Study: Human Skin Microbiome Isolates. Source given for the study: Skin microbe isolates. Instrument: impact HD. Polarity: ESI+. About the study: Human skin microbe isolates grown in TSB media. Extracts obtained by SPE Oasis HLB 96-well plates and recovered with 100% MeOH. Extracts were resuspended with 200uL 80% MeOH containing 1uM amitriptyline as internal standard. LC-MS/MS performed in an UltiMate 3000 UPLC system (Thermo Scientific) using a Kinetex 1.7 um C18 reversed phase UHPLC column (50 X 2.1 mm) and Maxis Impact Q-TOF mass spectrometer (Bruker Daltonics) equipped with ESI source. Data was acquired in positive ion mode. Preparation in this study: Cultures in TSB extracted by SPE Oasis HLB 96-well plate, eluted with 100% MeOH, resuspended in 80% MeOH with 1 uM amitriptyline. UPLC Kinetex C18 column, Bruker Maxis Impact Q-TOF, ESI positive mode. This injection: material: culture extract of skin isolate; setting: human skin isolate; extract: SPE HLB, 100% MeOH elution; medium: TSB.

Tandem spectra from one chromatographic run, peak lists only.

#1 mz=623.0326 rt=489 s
393.9638:0.276
413.9706:0.139
415.9657:0.129
455.9822:0.182
475.9893:0.184
477.9837:0.394
540.0032:1.000
541.0071:0.100
558.0167:0.345
623.0320:0.788

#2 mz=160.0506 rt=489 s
115.0236:0.233
117.0272:0.190
130.0358:1.000
131.0405:0.144
132.0518:0.170
143.0460:0.191
160.0501:0.267

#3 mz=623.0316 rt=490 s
331.9424:0.147
393.9631:0.247
413.9694:0.098
415.9675:0.144
455.9798:0.209
475.9901:0.248
477.9842:0.352
540.0029:1.000
558.0148:0.351
623.0315:0.897

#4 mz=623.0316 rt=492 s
331.9424:0.199
393.9626:0.284
413.9697:0.179
415.9628:0.146
455.9835:0.265
475.9871:0.299
477.9846:0.481
540.0038:1.000
558.0154:0.396
623.0329:0.814

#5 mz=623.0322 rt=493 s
331.9423:0.121
393.9626:0.221
413.9684:0.154
415.9679:0.141
455.9821:0.198
475.9898:0.285
477.9855:0.391
540.0045:1.000
558.0151:0.362
623.0313:0.770

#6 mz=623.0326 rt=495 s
351.9496:0.125
393.9613:0.227
413.9689:0.140
415.9674:0.164
455.9815:0.180
475.9885:0.187
477.9841:0.430
540.0032:1.000
558.0117:0.346
623.0311:0.837

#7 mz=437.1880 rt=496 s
184.8675:0.053
435.2176:0.108
437.1875:1.000

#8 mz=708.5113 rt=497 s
439.1964:0.147
495.2607:0.993
496.2639:0.324
551.3277:0.996
552.3276:0.284
607.3914:1.000
608.3924:0.371
663.4549:0.702
664.4556:0.261
665.4611:0.116

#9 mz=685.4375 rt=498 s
685.4374:1.000

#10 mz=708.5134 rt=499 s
439.1967:0.142
495.2623:0.776
496.2657:0.211
551.3270:1.000
552.3302:0.395
607.3915:0.899
608.3932:0.309
609.3964:0.065
663.4542:0.547
664.4587:0.359

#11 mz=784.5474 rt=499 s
105.0373:0.621
122.0664:1.000
124.0570:0.775
495.2610:0.407
551.3240:0.669
552.3275:0.196
607.3907:0.786
608.3923:0.230
663.4522:0.680
664.4558:0.261

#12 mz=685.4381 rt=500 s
685.4376:1.000

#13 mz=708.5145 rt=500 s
439.1971:0.168
495.2619:0.921
496.2654:0.354
551.3260:1.000
552.3311:0.421
553.3326:0.109
607.3907:0.993
608.3926:0.450
663.4541:0.601
664.4565:0.324

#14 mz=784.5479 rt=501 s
105.0377:0.635
122.0662:1.000
124.0574:0.740
495.2621:0.475
551.3237:0.728
552.3293:0.230
607.3916:0.616
608.3921:0.196
663.4570:0.673
664.4562:0.208

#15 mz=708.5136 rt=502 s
439.1937:0.093
495.2622:0.646
496.2667:0.255
551.3271:1.000
552.3304:0.432
607.3914:0.839
608.3972:0.393
609.3978:0.089
663.4543:0.477
664.4583:0.267

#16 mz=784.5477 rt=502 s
105.0373:1.000
122.0667:0.965
123.0681:0.206
124.0569:0.954
495.2631:0.629
551.3250:0.950
552.3312:0.250
607.3924:0.846
663.4534:0.756
664.4568:0.295

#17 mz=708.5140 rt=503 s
439.1975:0.187
495.2624:0.898
496.2638:0.267
551.3266:1.000
552.3287:0.369
607.3905:0.857
608.3925:0.355
609.4016:0.076
663.4535:0.493
664.4574:0.302

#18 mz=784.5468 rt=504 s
105.0374:0.995
122.0660:0.987
124.0572:1.000
495.2596:0.397
551.3268:0.761
552.3337:0.249
607.3918:0.723
608.3922:0.312
663.4533:0.732
664.4606:0.311

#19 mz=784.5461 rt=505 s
105.0373:0.726
122.0663:0.667
124.0573:1.000
495.2637:0.490
551.3278:0.676
552.3312:0.271
607.3909:0.615
608.3938:0.283
663.4531:0.490
664.4564:0.175

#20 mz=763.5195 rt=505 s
101.0373:1.000
102.0417:0.060
194.9796:0.137
226.9352:0.047
495.2627:0.075
496.2713:0.069
551.3280:0.149
552.3289:0.065
607.3910:0.113
663.4579:0.061

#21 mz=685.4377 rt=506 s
685.4376:1.000

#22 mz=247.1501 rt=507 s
83.0241:0.036
107.0273:0.124
120.0495:0.026
124.0566:1.000
125.0606:0.078
148.0600:0.267
149.0580:0.034
165.0890:0.089
206.1185:0.022

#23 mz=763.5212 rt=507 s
101.0376:1.000
102.0358:0.055
102.0925:0.082
194.9829:0.204
226.9346:0.069
495.2639:0.144
551.3316:0.121
607.3942:0.128
663.4538:0.080
761.5209:0.047

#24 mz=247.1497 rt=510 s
83.0239:0.112
107.0282:0.052
124.0567:1.000
125.0595:0.078
148.0611:0.333
149.0648:0.028
165.0901:0.089
189.0904:0.051

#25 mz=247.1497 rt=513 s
83.0244:0.027
107.0287:0.113
124.0573:1.000
125.0619:0.040
148.0604:0.258
149.0607:0.020
165.0892:0.106
189.0903:0.030

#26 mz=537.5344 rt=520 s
90.9413:0.045
158.9396:0.050
256.2494:0.048
281.2802:0.161
282.2643:1.000
283.2679:0.182
284.2748:0.054
299.2939:0.183
300.2972:0.020
311.2829:0.037

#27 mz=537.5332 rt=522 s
90.9408:0.051
158.9377:0.036
226.9348:0.037
256.2497:0.079
281.2799:0.192
282.2652:1.000
283.2690:0.214
284.2771:0.075
299.2936:0.135
300.2951:0.028

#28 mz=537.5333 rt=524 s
90.9417:0.072
158.9390:0.096
256.2464:0.108
281.2798:0.209
282.2648:1.000
283.2678:0.345
284.2827:0.078
299.2945:0.163
300.2979:0.072
311.2824:0.170

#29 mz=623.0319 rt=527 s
331.9430:0.116
393.9622:0.165
413.9731:0.096
415.9665:0.104
455.9830:0.210
475.9908:0.292
477.9853:0.419
540.0038:1.000
558.0141:0.371
623.0308:0.831

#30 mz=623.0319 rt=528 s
331.9433:0.161
393.9633:0.244
413.9673:0.178
455.9820:0.156
475.9923:0.218
477.9844:0.493
540.0042:1.000
541.0011:0.125
558.0109:0.321
623.0321:0.831
